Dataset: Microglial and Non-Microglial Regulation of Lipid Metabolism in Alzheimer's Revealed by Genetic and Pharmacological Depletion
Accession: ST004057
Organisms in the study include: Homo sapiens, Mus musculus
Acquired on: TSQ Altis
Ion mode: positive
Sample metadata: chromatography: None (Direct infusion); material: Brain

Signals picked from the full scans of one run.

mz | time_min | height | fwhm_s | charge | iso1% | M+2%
939.2 | 0.84 | 3.1e5 | 8 | - | - | -
984.4 | 0.84 | 3.1e5 | 267 | - | - | -
625.4 | 0.85 | 5.0e5 | 12 | - | - | -
748.8 | 0.85 | 3.8e5 | 5 | - | - | -
727.4 | 0.85 | 3.4e5 | 18 | - | - | -
890.3 | 0.85 | 3.3e5 | 6 | - | - | -
825.1 | 0.85 | 3.3e5 | 4 | - | - | -
883.6 | 0.85 | 3.1e5 | 269 | - | - | -
575.5 | 0.86 | 6.1e5 | 3 | - | - | -
582.8 | 0.86 | 4.3e5 | 7 | - | - | -
733.4 | 0.86 | 4.0e5 | 23 | - | - | -
641.9 | 0.86 | 3.2e5 | 4 | - | - | -
977.8 | 0.86 | 3.0e5 | 12 | - | - | -
834.5 | 0.87 | 1.2e6 | 5 | 1 | 61 | -
833.6 | 0.87 | 8.8e5 | 5 | - | - | -
836.5 | 0.87 | 7.0e5 | 11 | - | - | -
601.1 | 0.87 | 4.4e5 | 7 | - | - | -
894.4 | 0.87 | 4.3e5 | 270 | - | - | -
831.5 | 0.87 | 4.3e5 | 270 | - | - | -
557.9 | 0.87 | 4.0e5 | 5 | - | - | -
688.1 | 0.87 | 3.5e5 | 18 | - | - | -
972.3 | 0.87 | 3.5e5 | 11 | - | - | -
620.7 | 0.87 | 3.4e5 | 255 | - | - | -
980.8 | 0.87 | 3.3e5 | 10 | - | - | -
700.6 | 0.88 | 5.9e5 | 3 | - | - | -
532.2 | 0.88 | 5.1e5 | 41 | - | - | -
553.3 | 0.88 | 5.1e5 | 16 | - | - | -
567.9 | 0.88 | 5.0e5 | 7 | - | - | -
612.4 | 0.88 | 4.5e5 | 249 | - | - | -
928.6 | 0.88 | 4.4e5 | 257 | - | - | -
779.1 | 0.88 | 4.4e5 | 3 | - | - | -
526.4 | 0.88 | 4.2e5 | 9 | - | - | -
719.5 | 0.88 | 3.9e5 | 254 | - | - | -
508.3 | 0.88 | 3.9e5 | 11 | - | - | -
957.2 | 0.88 | 3.6e5 | 252 | - | - | -
685.2 | 0.88 | 3.6e5 | 5 | - | - | -
571.8 | 0.88 | 3.4e5 | 5 | - | - | -
820.6 | 0.89 | 4.7e5 | 4 | - | - | -
556.6 | 0.89 | 4.6e5 | 13 | - | - | -
619.6 | 0.89 | 4.1e5 | 4 | - | - | -
852.1 | 0.89 | 4.0e5 | 5 | - | - | -
585.4 | 0.89 | 4.0e5 | 15 | - | - | -
667.6 | 0.89 | 3.6e5 | 7 | - | - | -
713.7 | 0.89 | 3.4e5 | 4 | - | - | -
744.8 | 0.89 | 3.4e5 | 6 | - | - | -
733.8 | 0.89 | 3.1e5 | 251 | - | - | -
624.1 | 0.89 | 3.1e5 | 5 | - | - | -
690.7 | 0.89 | 2.9e5 | 6 | - | - | -
586.3 | 0.90 | 4.8e5 | 22 | - | - | -
952.9 | 0.90 | 4.6e5 | 7 | - | - | -
644.9 | 0.90 | 4.6e5 | 250 | - | - | -
598.4 | 0.90 | 3.7e5 | 11 | - | - | -
687.2 | 0.90 | 3.5e5 | 10 | - | - | -
838.0 | 0.90 | 3.4e5 | 5 | - | - | -
729.1 | 0.90 | 3.0e5 | 5 | - | - | -
903.8 | 0.90 | 3.0e5 | 11 | - | - | -
566.2 | 0.90 | 5.8e5 | 10 | - | - | -
561.1 | 0.90 | 4.8e5 | 12 | - | - | -
726.4 | 0.90 | 4.2e5 | 7 | - | - | -
560.0 | 0.90 | 4.2e5 | 8 | - | - | -
863.7 | 0.90 | 3.4e5 | 8 | - | - | -
924.4 | 0.90 | 3.2e5 | 17 | - | - | -
542.5 | 0.90 | 3.1e5 | 10 | - | - | -
577.3 | 0.91 | 8.6e5 | 4 | - | - | -
576.8 | 0.91 | 6.3e5 | 5 | - | - | -
578.2 | 0.91 | 6.3e5 | 7 | - | - | -
745.6 | 0.91 | 6.1e5 | 4 | - | - | -
579.3 | 0.91 | 6.0e5 | 7 | - | - | -
514.3 | 0.91 | 3.8e5 | 8 | - | - | -
911.6 | 0.91 | 3.8e5 | 265 | - | - | -
594.1 | 0.91 | 3.5e5 | 4 | - | - | -
859.5 | 0.91 | 3.4e5 | 262 | - | - | -
935.5 | 0.91 | 3.1e5 | 6 | - | - | -
628.1 | 0.91 | 3.1e5 | 3 | - | - | -
516.3 | 0.92 | 5.4e5 | 34 | - | - | -
665.7 | 0.92 | 4.6e5 | 5 | 1 | 65 | -
666.4 | 0.92 | 4.6e5 | 15 | - | - | -
664.8 | 0.92 | 4.5e5 | 7 | - | - | -
664.0 | 0.92 | 3.9e5 | 13 | - | - | -
557.0 | 0.92 | 3.6e5 | 4 | - | - | -
906.2 | 0.92 | 3.6e5 | 6 | - | - | -
881.2 | 0.92 | 3.4e5 | 4 | - | - | -
664.4 | 0.92 | 3.2e5 | 255 | - | - | -
610.6 | 0.92 | 3.2e5 | 257 | - | - | -
998.6 | 0.92 | 3.2e5 | 250 | - | - | -
868.6 | 0.92 | 3.1e5 | 7 | 1 | 87 | -
936.4 | 0.92 | 3.0e5 | 252 | - | - | -
671.7 | 0.92 | 3.0e5 | 4 | - | - | -
866.0 | 0.92 | 3.0e5 | 4 | - | - | -
600.3 | 0.93 | 6.3e5 | 254 | - | - | -
650.4 | 0.93 | 5.2e5 | 13 | - | - | -
640.8 | 0.93 | 5.0e5 | 6 | - | - | -
649.2 | 0.93 | 4.4e5 | 31 | - | - | -
593.1 | 0.93 | 4.3e5 | 7 | - | - | -
647.9 | 0.93 | 4.0e5 | 3 | - | - | -
913.8 | 0.93 | 3.8e5 | 249 | - | - | -
910.4 | 0.93 | 3.8e5 | 284 | - | - | -
922.7 | 0.93 | 3.5e5 | 6 | - | - | -
673.7 | 0.93 | 3.3e5 | 6 | - | - | -
900.5 | 0.93 | 3.2e5 | 247 | - | - | -
991.6 | 0.93 | 3.1e5 | 248 | - | - | -
654.4 | 0.94 | 6.9e5 | 7 | - | - | -
657.5 | 0.94 | 6.3e5 | 252 | - | - | -
834.7 | 0.94 | 5.1e5 | 5 | - | - | -
655.4 | 0.94 | 4.7e5 | 8 | - | - | -
554.1 | 0.94 | 4.6e5 | 8 | - | - | -
836.9 | 0.94 | 4.5e5 | 5 | - | - | -
717.7 | 0.94 | 3.4e5 | 253 | - | - | -
986.3 | 0.94 | 3.2e5 | 6 | - | - | -
888.5 | 0.94 | 3.1e5 | 270 | 1 | 64 | -
673.3 | 0.94 | 2.9e5 | 249 | - | - | -
629.3 | 0.95 | 7.2e5 | 2 | - | - | -
572.4 | 0.95 | 6.1e5 | 25 | - | - | -
630.1 | 0.95 | 5.5e5 | 3 | - | - | -
895.3 | 0.95 | 5.4e5 | 3 | - | - | -
898.2 | 0.95 | 3.7e5 | 7 | - | - | -
944.1 | 0.95 | 3.7e5 | 4 | - | - | -
954.8 | 0.95 | 3.4e5 | 6 | - | - | -
604.2 | 0.95 | 3.3e5 | 14 | - | - | -
718.5 | 0.95 | 3.1e5 | 246 | - | - | -
688.8 | 0.95 | 3.1e5 | 2 | - | - | -
728.7 | 0.95 | 3.0e5 | 254 | - | - | -
982.4 | 0.95 | 3.0e5 | 251 | - | - | -
960.5 | 0.95 | 3.0e5 | 284 | - | - | -
586.0 | 0.95 | 3.9e5 | 6 | - | - | -
655.8 | 0.95 | 3.7e5 | 249 | - | - | -
870.3 | 0.95 | 3.7e5 | 251 | - | - | -
714.3 | 0.95 | 3.7e5 | 267 | - | - | -
656.5 | 0.95 | 3.4e5 | 253 | - | - | -
718.9 | 0.95 | 3.3e5 | 8 | - | - | -
542.1 | 0.95 | 3.1e5 | 5 | - | - | -
623.1 | 0.95 | 3.0e5 | 257 | - | - | -
965.3 | 0.95 | 3.0e5 | 252 | - | - | -
614.4 | 0.96 | 4.5e5 | 253 | - | - | -
516.4 | 0.96 | 4.5e5 | 16 | - | - | -
875.0 | 0.96 | 3.6e5 | 5 | - | - | -
852.2 | 0.96 | 3.5e5 | 4 | - | - | -
552.2 | 0.96 | 3.5e5 | 14 | - | - | -
902.3 | 0.96 | 3.4e5 | 6 | - | - | -
872.5 | 0.96 | 3.2e5 | 257 | 1 | 84 | -
631.6 | 0.97 | 4.5e5 | 249 | - | - | -
730.7 | 0.97 | 4.5e5 | 5 | - | - | -
970.6 | 0.97 | 4.1e5 | 246 | - | - | -
566.7 | 0.97 | 4.0e5 | 4 | - | - | -
519.1 | 0.97 | 4.0e5 | 17 | - | - | -
835.3 | 0.97 | 3.8e5 | 3 | - | - | -
586.9 | 0.97 | 3.7e5 | 3 | - | - | -
908.5 | 0.97 | 3.6e5 | 270 | - | - | -
927.9 | 0.97 | 3.2e5 | 261 | - | - | -
990.6 | 0.97 | 3.1e5 | 10 | - | - | -
686.1 | 0.97 | 3.0e5 | 7 | - | - | -
879.8 | 0.97 | 3.0e5 | 246 | - | - | -
961.5 | 0.98 | 5.3e5 | 3 | - | - | -
557.5 | 0.98 | 4.4e5 | 8 | - | - | -
708.4 | 0.98 | 4.2e5 | 261 | - | - | -
560.4 | 0.98 | 4.1e5 | 8 | - | - | -
592.4 | 0.98 | 3.6e5 | 4 | - | - | -
846.7 | 0.98 | 3.6e5 | 246 | - | - | -
877.6 | 0.98 | 3.6e5 | 259 | - | - | -
628.4 | 0.98 | 3.5e5 | 254 | - | - | -
926.1 | 0.98 | 3.4e5 | 6 | - | - | -
943.2 | 0.98 | 3.1e5 | 9 | - | - | -
506.8 | 0.98 | 3.0e5 | 3 | - | - | -
559.3 | 0.99 | 5.0e5 | 10 | - | - | -
745.4 | 0.99 | 4.8e5 | 244 | - | - | -
530.6 | 0.99 | 4.4e5 | 6 | - | - | -
599.4 | 0.99 | 4.1e5 | 7 | - | - | -
994.5 | 0.99 | 3.8e5 | 269 | - | - | -
584.3 | 0.99 | 3.6e5 | 12 | - | - | -
993.1 | 0.99 | 3.3e5 | 245 | - | - | -
984.7 | 0.99 | 3.1e5 | 244 | - | - | -
868.9 | 0.99 | 3.1e5 | 247 | - | - | -
582.1 | 0.99 | 3.1e5 | 6 | - | - | -
580.0 | 1.00 | 4.8e5 | 9 | - | - | -
518.2 | 1.00 | 4.0e5 | 19 | - | - | -
612.1 | 1.00 | 3.8e5 | 250 | - | - | -
608.3 | 1.00 | 3.3e5 | 269 | - | - | -
999.4 | 1.00 | 3.2e5 | 244 | - | - | -
659.0 | 1.00 | 3.2e5 | 254 | - | - | -
626.5 | 1.00 | 3.2e5 | 247 | - | - | -
919.4 | 1.00 | 3.1e5 | 247 | - | - | -
874.3 | 1.00 | 3.0e5 | 251 | - | - | -
677.4 | 1.00 | 7.7e5 | 255 | 1 | 52 | -
677.9 | 1.00 | 5.2e5 | 246 | - | - | -
833.9 | 1.00 | 4.4e5 | 248 | - | - | -
660.4 | 1.00 | 3.5e5 | 264 | - | - | -
916.3 | 1.00 | 3.5e5 | 254 | - | - | -
616.6 | 1.00 | 3.1e5 | 249 | - | - | -
893.4 | 1.00 | 3.1e5 | 265 | - | - | -
725.4 | 5.02 | 1.1e6 | 243 | - | - | -
604.3 | 5.02 | 4.3e5 | 248 | - | - | -
674.4 | 5.03 | 4.7e5 | 280 | - | - | -
659.5 | 5.03 | 4.4e5 | 255 | - | - | -
918.5 | 5.03 | 4.2e5 | 247 | - | - | -
601.4 | 5.04 | 5.3e5 | 290 | - | - | -
913.6 | 5.04 | 4.5e5 | 244 | - | - | -
645.3 | 5.04 | 4.4e5 | 293 | - | - | -
904.4 | 5.07 | 4.8e5 | 257 | - | - | -
603.3 | 5.07 | 4.3e5 | 253 | - | - | -
657.1 | 5.07 | 3.2e5 | 252 | - | - | -
